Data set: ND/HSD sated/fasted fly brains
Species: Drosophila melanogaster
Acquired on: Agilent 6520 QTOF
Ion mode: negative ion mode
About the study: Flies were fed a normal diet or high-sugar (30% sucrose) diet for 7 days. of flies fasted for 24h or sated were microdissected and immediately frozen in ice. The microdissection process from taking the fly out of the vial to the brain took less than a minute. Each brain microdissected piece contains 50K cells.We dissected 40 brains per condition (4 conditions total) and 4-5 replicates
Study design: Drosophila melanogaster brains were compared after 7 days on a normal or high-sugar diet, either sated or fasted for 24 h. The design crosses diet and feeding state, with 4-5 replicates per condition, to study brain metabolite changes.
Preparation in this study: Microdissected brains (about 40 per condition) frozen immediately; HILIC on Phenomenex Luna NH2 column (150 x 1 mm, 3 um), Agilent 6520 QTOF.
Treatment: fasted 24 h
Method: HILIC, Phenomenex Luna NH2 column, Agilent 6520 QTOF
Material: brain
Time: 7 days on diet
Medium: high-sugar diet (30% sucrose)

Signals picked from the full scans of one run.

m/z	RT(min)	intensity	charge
493.365	5.88	1.4e3	-
235.181	5.88	1.2e3	-
270.878	5.88	1.1e3	-
435.084	5.88	1.1e3	-
449.142	5.88	7.4e2	-
417.074	5.88	7.2e2	-
239.126	5.89	9.9e2	-
803.470	5.89	9.0e2	-
454.291	5.89	6.5e2	-
555.354	5.91	9.6e2	-
448.141	5.91	7.5e2	-
780.476	5.91	7.2e2	-
233.044	5.93	1.0e3	-
289.220	5.93	9.9e2	-
285.046	5.93	9.4e2	-
781.486	5.93	8.6e2	1
1148.205	5.93	8.5e2	-
116.072	5.94	1.3e3	-
177.038	5.94	7.8e2	-
208.934	5.96	2.2e3	-
361.146	5.96	1.5e3	-
717.524	5.96	8.6e2	-
360.265	5.98	1.4e3	-
407.263	5.98	1.1e3	1
176.929	5.98	7.7e2	-
212.075	5.98	7.1e2	-
439.273	5.99	1.5e3	-
192.902	5.99	8.6e2	-
215.034	6.01	1.6e3	-
336.898	6.01	1.4e3	-
509.295	6.01	7.7e2	-
779.471	6.03	1.5e3	-
156.949	6.03	1.1e3	-
176.926	6.04	6.7e2	-
323.353	6.06	8.3e2	-
1034.988	6.06	6.6e2	-
258.920	6.09	1.4e3	-
286.911	6.09	1.3e3	-
621.098	6.09	1.2e3	-
208.070	6.09	1.2e3	-
180.060	6.11	7.6e2	-
205.160	6.13	7.9e2	-
156.947	6.14	1.0e3	-
326.188	6.14	6.6e2	-
115.075	6.16	1.0e3	-
401.138	6.18	1.2e3	-
269.232	6.18	1.1e3	-
192.903	6.19	8.6e2	-
717.530	6.21	8.0e2	-
448.137	6.24	1.1e3	-
193.054	6.26	1.2e3	-
292.890	6.26	7.8e2	-
214.188	6.28	9.2e2	-
311.180	6.28	8.3e2	-
209.068	6.28	6.4e2	-
336.900	6.29	1.3e3	-
208.068	6.29	1.0e3	-
730.569	6.29	9.2e2	-
744.550	6.31	1.2e3	-
217.025	6.31	9.1e2	-
253.018	6.31	8.0e2	-
233.924	6.33	7.4e2	-
161.043	6.34	8.2e2	-
509.289	6.34	7.6e2	-
739.515	6.34	6.7e2	-
247.045	6.36	2.0e3	-
729.562	6.36	1.8e3	-
282.084	6.36	1.7e3	-
378.088	6.38	1.1e3	-
716.523	6.39	1.7e3	-
738.507	6.39	1.2e3	-
983.996	6.39	1.2e3	-
508.276	6.39	6.4e2	-
208.070	6.41	1.4e3	-
743.541	6.43	2.0e3	-
233.042	6.43	9.3e2	-
121.030	6.43	7.1e2	-
212.075	6.43	6.7e2	-
507.273	6.44	1.8e3	-
269.224	6.44	9.1e2	-
299.257	6.44	9.1e2	-
201.037	6.44	7.8e2	-
135.971	6.44	7.6e2	-
129.091	6.44	6.9e2	-
714.507	6.46	1.7e3	-
741.526	6.46	1.2e3	-
285.044	6.46	8.0e2	-
196.057	6.46	6.7e2	-
537.342	6.46	6.3e2	-
205.158	6.48	8.9e2	-
115.067	6.49	1.3e3	-
204.086	6.49	6.4e2	-
193.053	6.51	1.0e3	-
483.273	6.51	7.5e2	-
185.152	6.51	6.6e2	-
253.021	6.51	6.5e2	-
712.490	6.53	8.0e2	-
138.940	6.53	6.7e2	-
176.981	6.56	8.7e2	-
135.968	6.56	7.5e2	-
277.212	6.58	8.7e2	-
309.200	6.58	8.0e2	-
221.068	6.59	6.5e2	-
174.955	6.61	1.5e3	-
138.019	6.63	8.0e2	-
115.070	6.64	1.5e3	-
958.962	6.64	8.6e2	-
687.543	6.66	1.1e3	-
537.346	6.66	6.6e2	-
295.158	6.68	7.3e2	-
209.065	6.68	6.8e2	-
744.551	6.71	1.3e3	-
176.982	6.71	1.2e3	-
285.046	6.71	9.3e2	-
537.336	6.71	7.0e2	-
199.296	6.71	6.5e2	-
269.211	6.73	7.0e2	-
212.909	6.73	6.6e2	-
173.957	6.74	2.0e3	-
193.054	6.74	1.1e3	-
292.888	6.74	1.0e3	-
205.160	6.74	8.3e2	-
138.942	6.74	7.4e2	-
150.936	6.74	6.7e2	-
363.091	6.74	6.6e2	-
249.032	6.76	1.2e3	-
192.900	6.76	1.2e3	-
148.044	6.76	9.2e2	-
261.057	6.76	8.8e2	-
121.028	6.76	8.2e2	-
176.930	6.76	7.8e2	-
232.026	6.76	6.6e2	-
233.044	6.78	1.5e3	-
154.051	6.78	6.6e2	-
388.815	6.78	6.4e2	-
155.946	6.79	1.4e3	-
156.946	6.79	1.1e3	-
715.512	6.79	9.2e2	-
114.925	6.79	8.2e2	-
234.924	6.79	6.5e2	-
129.092	6.81	8.0e2	-
152.934	6.81	7.8e2	-
241.214	6.83	9.6e2	-
221.064	6.83	6.9e2	-
958.972	6.84	8.1e2	-
293.177	6.86	6.9e2	-
201.175	6.86	6.5e2	-
186.971	6.88	7.2e2	-
706.990	6.88	6.5e2	-
247.044	6.89	1.9e3	-
210.921	6.91	1.7e3	-
481.256	6.91	1.4e3	-
270.881	6.91	1.4e3	-
1034.989	6.91	6.5e2	-
235.184	6.93	7.0e2	-
997.014	6.94	1.1e3	-
1031.977	6.94	6.9e2	-
138.941	6.94	6.8e2	-
120.039	6.96	7.9e2	-
739.508	6.98	7.4e2	-
156.951	7.01	9.2e2	-
292.893	7.03	8.7e2	-
858.526	7.03	6.7e2	-
401.130	7.04	2.0e3	1
717.527	7.04	8.3e2	-
380.088	7.04	7.0e2	-
378.088	7.06	1.0e3	-
284.268	7.08	7.7e2	-
342.111	7.08	7.7e2	-
254.901	7.08	6.9e2	-
1015.992	7.11	9.0e2	1
156.947	7.13	1.1e3	-
235.179	7.13	7.5e2	-
115.074	7.16	1.0e3	-
208.070	7.21	1.6e3	-
134.972	7.21	7.9e2	-
134.973	7.23	8.9e2	-
247.048	7.24	1.7e3	-
176.983	7.24	1.4e3	-
880.027	7.26	1.4e3	-
132.936	7.28	1.3e3	-
174.954	7.33	1.6e3	-
741.525	7.36	1.2e3	-
292.889	7.36	1.1e3	-
249.032	7.39	1.2e3	-
281.250	7.39	7.8e2	-
285.099	7.41	1.8e3	-
141.017	7.41	1.7e3	-
714.507	7.43	1.4e3	-
235.182	7.46	7.1e2	-
234.920	7.48	8.8e2	-
293.179	7.51	1.1e3	-
205.159	7.56	6.7e2	-
983.995	7.61	1.2e3	-
254.904	7.61	7.6e2	-
261.057	7.61	6.4e2	-
210.924	7.63	1.9e3	-
336.899	7.63	1.4e3	-
138.940	7.66	9.4e2	-
1030.011	7.66	8.7e2	-
135.971	7.66	6.9e2	-
120.036	7.68	6.6e2	-
339.225	7.69	1.5e3	-
712.492	7.71	7.4e2	-
807.987	7.71	7.2e2	-
213.965	7.73	9.0e2	-
352.854	7.73	6.8e2	-
1030.021	7.73	6.7e2	-
285.044	7.74	8.3e2	-
174.957	7.76	1.4e3	-
261.057	7.76	8.6e2	-
352.852	7.76	7.5e2	-
958.975	7.78	7.8e2	-
213.962	7.79	9.7e2	-
212.069	7.81	9.0e2	-
119.976	7.83	9.0e2	-
270.881	7.86	1.2e3	-
235.178	7.88	6.7e2	-
417.075	7.88	6.4e2	-
284.267	7.89	7.6e2	-
379.088	7.89	7.2e2	-
336.897	7.91	1.8e3	-
730.570	7.91	7.8e2	-
715.511	7.91	7.1e2	-
233.922	7.93	8.7e2	-
285.099	7.94	1.7e3	-
177.037	7.94	7.7e2	-
253.214	7.96	6.6e2	-
212.072	7.99	6.5e2	-
249.029	8.01	1.2e3	-
176.928	8.01	1.0e3	-
234.923	8.01	8.4e2	-
192.900	8.03	1.1e3	-
205.156	8.03	6.6e2	-
880.022	8.04	1.6e3	-
258.920	8.06	1.7e3	-
174.956	8.06	1.5e3	-
249.033	8.06	1.4e3	-
738.505	8.06	9.7e2	-
691.975	8.06	9.6e2	-
186.974	8.06	6.7e2	-
254.903	8.06	6.4e2	-
204.912	8.09	7.0e2	-
206.008	8.11	9.1e2	-
177.040	8.11	8.6e2	-
285.044	8.13	7.1e2	-
180.033	8.14	9.1e2	-
315.249	8.16	7.4e2	-
209.073	8.18	8.1e2	-
240.018	8.21	7.9e2	-
124.991	8.24	1.4e3	-
249.032	8.24	1.2e3	-
315.254	8.24	7.4e2	-
170.043	8.26	7.3e2	-
807.992	8.29	6.4e2	-
221.078	8.31	7.7e2	-
715.513	8.31	7.0e2	-
285.099	8.33	1.6e3	-
206.010	8.33	1.1e3	-
128.032	8.33	6.7e2	-
174.954	8.34	1.9e3	-
155.945	8.34	1.1e3	-
134.973	8.34	9.5e2	-
171.010	8.34	9.5e2	-
235.180	8.34	8.2e2	-
212.070	8.36	1.0e3	-
1030.012	8.36	8.6e2	-
152.936	8.36	6.9e2	-
88.041	8.38	1.1e3	-
135.030	8.38	1.0e3	-
234.922	8.38	8.9e2	-
192.900	8.38	7.6e2	-
254.904	8.38	6.6e2	-
192.903	8.39	1.1e3	-
288.908	8.39	9.6e2	-
283.990	8.39	7.4e2	-
199.171	8.41	8.7e2	-
285.048	8.41	7.4e2	-
135.970	8.41	6.4e2	-
210.922	8.43	1.8e3	-
120.039	8.43	6.8e2	-
265.143	8.43	6.5e2	-
199.169	8.48	7.2e2	-
435.083	8.48	6.3e2	-
247.045	8.49	2.1e3	-
129.091	8.49	7.2e2	-
210.920	8.53	1.4e3	-
256.238	8.53	7.8e2	-
739.507	8.53	6.3e2	-
268.077	8.56	6.4e2	-
738.508	8.58	7.7e2	-
176.981	8.61	1.0e3	-
292.892	8.68	1.2e3	-
256.234	8.68	9.0e2	-
281.249	8.69	1.1e3	-
270.880	8.71	1.3e3	-
210.922	8.73	1.7e3	-
193.054	8.73	1.3e3	-
156.948	8.73	1.3e3	-
292.888	8.73	1.1e3	-
539.137	8.73	9.6e2	-
233.921	8.73	6.9e2	-
235.182	8.73	6.4e2	-
120.038	8.74	6.6e2	-
194.939	8.76	2.0e3	-
286.911	8.76	1.6e3	-
254.960	8.76	6.7e2	-
857.517	8.76	6.7e2	-
152.935	8.76	6.4e2	-
282.206	8.78	8.2e2	-
135.031	8.78	7.6e2	-
277.154	8.78	7.1e2	-
261.058	8.78	6.3e2	-
254.906	8.79	7.1e2	-
199.166	8.81	8.6e2	-
233.925	8.81	8.4e2	-
859.532	8.81	7.7e2	1
318.097	8.81	6.3e2	-
171.006	8.83	1.0e3	-
285.046	8.83	1.0e3	-
485.293	8.84	7.7e2	-
585.340	8.86	1.6e3	1
316.116	8.91	1.5e3	-
210.914	8.91	1.4e3	-
313.927	8.91	9.4e2	-
61.990	8.94	1.4e3	-
284.265	8.94	8.9e2	-
842.589	8.94	8.8e2	-
176.930	8.97	7.5e2	-
242.079	8.99	1.1e3	-
800.577	8.99	9.4e2	-
130.094	8.99	7.8e2	-
318.101	8.99	7.3e2	-
1015.983	9.01	7.4e2	-
138.943	9.01	6.3e2	-
134.975	9.02	6.7e2	-
838.558	9.04	9.2e2	-
156.951	9.04	8.2e2	-
617.267	9.04	7.7e2	1
138.940	9.04	7.2e2	-
836.543	9.06	1.6e3	1
193.057	9.07	9.4e2	-
199.171	9.07	8.1e2	-
270.208	9.09	1.4e3	-
834.524	9.09	1.1e3	1
233.044	9.09	8.7e2	-
617.272	9.09	7.7e2	-
800.551	9.11	9.2e2	1
774.556	9.14	1.5e3	-
258.920	9.14	8.3e2	-
792.554	9.14	8.0e2	-
337.124	9.14	6.8e2	-
571.287	9.16	2.0e3	1
208.934	9.16	8.0e2	-
789.798	9.16	6.9e2	-
701.510	9.16	6.8e2	1
826.498	9.17	1.8e3	1
848.501	9.17	7.9e2	-
798.532	9.17	7.8e2	-
121.029	9.17	6.8e2	-
268.188	9.19	1.4e3	-
177.042	9.19	6.4e2	-
846.486	9.22	9.1e2	1
699.497	9.24	1.9e3	1
825.487	9.24	1.6e3	1
417.242	9.24	6.4e2	-
392.758	9.27	6.6e2	-
285.099	9.29	1.3e3	-
774.533	9.29	1.3e3	1
281.248	9.29	1.1e3	-
1015.986	9.29	6.7e2	-
210.918	9.29	6.4e2	-
697.478	9.31	1.6e3	-
199.169	9.31	8.4e2	-
228.204	9.31	8.1e2	-
149.986	9.32	1.4e3	-
842.467	9.34	1.1e3	1
391.754	9.34	6.3e2	-
698.485	9.37	7.7e2	-
695.464	9.39	1.9e3	1
235.180	9.39	1.2e3	-
770.499	9.41	1.7e3	1
279.232	9.41	8.9e2	-
256.235	9.42	8.4e2	-
1030.014	9.42	7.4e2	-
415.227	9.42	7.3e2	-
181.072	9.44	9.2e2	-
958.974	9.44	6.7e2	-
181.069	9.46	1.0e3	-
277.215	9.46	7.6e2	-
838.436	9.47	1.2e3	-
691.433	9.49	1.4e3	1
256.191	9.51	9.2e2	-
768.484	9.51	9.1e2	1
199.166	9.51	6.8e2	-
669.445	9.54	7.4e2	-
1041.040	9.56	1.4e3	-
794.434	9.56	1.3e3	1
796.453	9.56	1.2e3	1
183.015	9.56	7.2e2	-
